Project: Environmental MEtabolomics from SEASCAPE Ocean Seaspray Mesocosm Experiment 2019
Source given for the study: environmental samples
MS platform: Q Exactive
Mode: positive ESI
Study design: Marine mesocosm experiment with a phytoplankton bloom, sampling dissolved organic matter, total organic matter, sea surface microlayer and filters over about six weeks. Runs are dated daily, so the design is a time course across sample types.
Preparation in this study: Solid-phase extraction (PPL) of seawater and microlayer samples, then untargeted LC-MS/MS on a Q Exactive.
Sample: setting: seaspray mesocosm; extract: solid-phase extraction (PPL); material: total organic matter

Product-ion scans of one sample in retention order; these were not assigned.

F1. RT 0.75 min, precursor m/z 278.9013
m/z 80.948;36 115.021;55 122.071;58 147.092;64 164.921;1000 247.107;136 247.146;30 251.098;39 261.123;127

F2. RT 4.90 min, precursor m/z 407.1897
m/z 122.074;11 123.082;13 204.090;10 216.088;101 240.088;45 257.114;12 268.083;13 272.115;17 300.109;280 315.120;29 343.116;23 349.183;297 361.136;10 389.134;16 389.174;17 407.188;1000

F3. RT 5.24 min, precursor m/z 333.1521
m/z 332.188;10 332.226;31 333.153;1000 333.187;102

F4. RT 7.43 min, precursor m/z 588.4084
m/z 122.072;1000

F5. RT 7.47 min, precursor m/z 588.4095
m/z 122.071;1000

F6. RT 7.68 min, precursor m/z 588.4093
m/z 122.072;1000

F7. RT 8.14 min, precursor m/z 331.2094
m/z 229.183;8 331.210;1000

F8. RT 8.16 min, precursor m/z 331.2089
m/z 229.182;6 331.210;1000

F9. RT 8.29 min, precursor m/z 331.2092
m/z 330.207;7 330.243;101 331.160;43 331.175;39 331.210;1000

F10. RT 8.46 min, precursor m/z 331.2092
m/z 330.204;8 330.243;141 331.209;1000

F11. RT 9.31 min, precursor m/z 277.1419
m/z 147.079;12 157.100;15 161.095;16 163.111;15 165.090;11 171.117;20 173.096;11 175.111;16 185.131;15 189.090;14 189.127;16 199.110;12 203.069;11 203.106;23 203.142;11 213.090;12 213.128;19 217.085;26 217.122;28 219.101;12 231.101;20 231.137;30 235.132;14 241.122;13 249.127;14 259.109;13 259.128;22 277.141;1000

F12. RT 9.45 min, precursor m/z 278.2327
m/z 218.119;885 232.100;837 232.135;1000 246.114;808

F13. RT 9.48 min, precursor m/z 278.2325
m/z 180.101;645 204.101;602 218.081;615 218.117;889 232.097;609 232.133;1000 233.133;548 234.011;588 246.112;791 260.129;859 260.165;549

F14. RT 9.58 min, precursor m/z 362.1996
m/z 95.087;34 109.103;34 110.062;63 118.052;48 192.069;60 210.079;43 280.191;92 296.323;87 298.202;742 308.323;69 324.326;150 326.333;1000 344.343;176 362.196;36

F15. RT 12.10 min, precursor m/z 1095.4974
m/z 127.039;45 205.098;44 547.354;47 565.368;148 583.288;120 583.379;1000 584.367;83

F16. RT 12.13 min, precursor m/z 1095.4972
m/z 127.039;39 205.098;53 353.136;35 547.354;32 565.367;113 583.243;43 583.287;129 583.379;1000

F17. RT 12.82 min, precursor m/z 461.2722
m/z 197.081;7 461.272;1000

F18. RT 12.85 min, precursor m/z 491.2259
m/z 129.045;39 129.055;158 150.094;98 151.097;39 269.078;64 375.141;738 491.225;1000

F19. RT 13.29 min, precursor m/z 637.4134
m/z 147.043;1000

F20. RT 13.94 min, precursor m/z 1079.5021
m/z 127.039;35 133.050;37 205.097;48 549.372;64 567.253;61 567.296;126 567.385;1000 567.475;40 568.389;123

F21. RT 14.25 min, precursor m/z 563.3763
m/z 563.268;60 563.309;118 563.396;1000

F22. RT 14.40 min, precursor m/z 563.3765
m/z 104.108;648 123.079;637 133.102;419 149.024;871 184.074;1000 193.051;906 559.006;443

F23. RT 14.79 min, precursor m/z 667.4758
m/z 165.053;121 209.079;691 210.082;60 463.322;83 463.376;1000 464.379;280 465.379;50 489.403;63 509.394;63 553.427;225 554.430;91 631.481;116 632.486;52 649.385;127 649.495;675 650.388;55 650.498;301 651.500;60

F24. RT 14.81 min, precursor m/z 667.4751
m/z 165.052;97 209.078;702 210.082;77 463.320;53 463.376;1000 464.379;312 465.381;53 489.392;82 509.382;59 510.397;32 553.423;249 554.410;81 631.478;104 649.383;119 649.490;742 650.494;280 651.500;63

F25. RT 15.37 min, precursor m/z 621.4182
m/z 149.024;1000 184.073;758

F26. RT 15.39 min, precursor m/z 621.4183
m/z 149.024;782 184.073;1000 193.048;890

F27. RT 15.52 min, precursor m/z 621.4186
m/z 86.097;454 104.107;620 149.024;488 184.073;1000 616.393;404

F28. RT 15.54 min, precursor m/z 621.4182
m/z 104.108;435 184.073;1000

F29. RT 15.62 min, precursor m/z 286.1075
m/z 214.087;60 258.077;52 268.096;568 268.173;60 286.105;1000

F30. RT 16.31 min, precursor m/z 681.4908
m/z 179.068;163 184.073;164 209.079;329 223.094;1000 224.098;137 463.376;948 464.379;235 465.368;126 509.380;304 553.407;911 554.411;285 649.495;276 650.494;144

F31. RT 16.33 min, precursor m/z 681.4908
m/z 184.074;392 209.080;235 223.094;1000 463.377;971 464.390;230 509.394;275 553.426;938 554.434;273

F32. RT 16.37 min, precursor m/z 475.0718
m/z 97.026;35 139.073;62 155.068;68 197.115;39 213.110;110 255.157;114 311.183;40 313.154;33 313.199;1000 383.069;137 475.072;199

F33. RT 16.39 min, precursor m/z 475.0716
m/z 86.096;205 95.085;30 97.026;37 125.000;86 139.073;58 155.068;66 163.015;106 181.026;73 184.073;39 197.115;36 213.110;121 255.157;120 311.183;35 313.167;35 313.199;1000 383.069;126 475.072;209

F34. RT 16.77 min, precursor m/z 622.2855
m/z 104.107;603 184.073;1000 312.691;320

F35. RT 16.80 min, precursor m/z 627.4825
m/z 69.942;159 73.045;193 86.869;172 121.072;148 149.023;634 151.200;173 189.054;261 193.049;504 207.066;258 217.086;362 224.115;151 240.798;154 255.088;249 270.007;255 277.068;445 305.101;274 323.150;589 351.179;257 373.165;387 375.145;433 399.459;168 445.889;151 511.155;1000 526.311;160

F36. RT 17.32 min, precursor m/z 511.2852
m/z 81.072;35 83.083;32 83.088;41 95.088;54 97.104;39 109.104;34 121.104;62 135.119;65 139.018;744 177.031;66 195.042;34 201.035;31 213.052;89 237.222;41 311.258;1000 312.262;203 511.288;166

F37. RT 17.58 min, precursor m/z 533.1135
m/z 139.073;160 155.068;107 213.110;37 255.158;43 271.152;87 313.199;195 349.176;35 369.224;63 371.240;1000 441.111;92 533.114;163

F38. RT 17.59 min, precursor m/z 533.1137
m/z 139.073;145 155.068;108 213.109;43 255.156;43 271.151;94 313.198;188 349.176;36 369.224;49 371.240;1000 441.110;95 533.113;169

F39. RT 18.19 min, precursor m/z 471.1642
m/z 69.070;58 149.023;1000 150.027;74 193.049;310 199.075;52 217.086;280 218.089;36 261.112;84 341.065;313 342.069;55 359.076;67 385.092;58 471.165;43

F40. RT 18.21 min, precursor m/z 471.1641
m/z 69.070;49 149.023;1000 150.027;38 193.050;290 199.076;56 217.086;243 261.112;84 341.066;322 359.077;62 385.092;64 471.166;56

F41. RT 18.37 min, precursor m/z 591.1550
m/z 139.073;131 155.068;90 197.115;42 213.110;111 271.151;34 313.199;56 329.193;80 371.240;247 387.235;44 407.218;37 427.266;65 429.210;43 429.233;56 429.282;1000 463.243;36 499.152;74

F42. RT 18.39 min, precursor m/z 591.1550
m/z 139.073;119 155.068;88 197.115;50 213.110;99 271.151;36 313.199;56 329.193;89 371.240;237 387.236;43 407.218;38 427.267;62 429.210;46 429.234;61 429.282;1000 499.153;80

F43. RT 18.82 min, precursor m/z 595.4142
m/z 64.939;49 66.032;40 75.997;42 78.056;51 103.004;48 155.070;52 165.869;43 185.043;48 189.978;47 192.056;45 197.861;40 208.124;42 214.898;53 272.057;44 345.159;95 418.233;45 483.522;52 537.278;119 537.357;1000 538.360;308

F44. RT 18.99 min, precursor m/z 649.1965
m/z 139.073;136 155.068;121 184.073;208 197.115;36 213.109;71 255.157;57 271.151;101 329.193;35 371.241;64 387.235;82 429.282;226 445.277;38 465.258;39 485.308;60 487.265;75 487.324;1000 488.327;114 521.284;39 557.212;41

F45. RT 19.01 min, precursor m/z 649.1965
m/z 139.073;106 155.068;117 184.073;331 185.077;54 197.115;34 213.110;71 255.157;45 271.152;82 329.193;41 371.241;55 387.235;73 429.282;217 445.276;31 465.257;36 485.309;74 487.324;1000 488.327;91 521.285;30 557.193;45 649.197;112

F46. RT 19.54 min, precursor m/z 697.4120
m/z 81.070;389 104.107;1000 133.102;358 134.068;359 184.074;680 253.316;251

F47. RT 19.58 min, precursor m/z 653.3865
m/z 149.096;461 184.072;1000 199.058;484 227.089;639 271.152;468 403.201;607

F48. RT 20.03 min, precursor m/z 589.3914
m/z 421.204;1000

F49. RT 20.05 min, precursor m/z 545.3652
m/z 377.178;1000

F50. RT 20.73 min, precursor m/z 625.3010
m/z 451.212;44 452.216;31 465.226;48 466.232;66 479.244;42 492.258;69 493.263;112 494.266;75 503.245;40 507.238;337 508.241;137 521.251;58 522.258;36 523.227;30 533.255;103 534.261;71 537.247;75 538.256;123 539.260;77 565.282;689 566.286;299 567.259;177 568.261;70 593.276;319 594.279;173 595.277;47 596.261;30 625.302;1000

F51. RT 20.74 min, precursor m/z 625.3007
m/z 452.217;130 453.221;108 466.234;172 467.236;236 468.240;90 493.267;137 494.269;249 495.268;211 504.244;122 505.255;125 507.237;119 508.241;414 509.245;123 522.271;163 523.260;148 524.252;94 534.258;127 538.269;161 539.260;336 540.263;322 548.256;88 549.257;95 565.285;155 566.287;1000 567.295;246 568.280;217 594.299;432 595.282;132
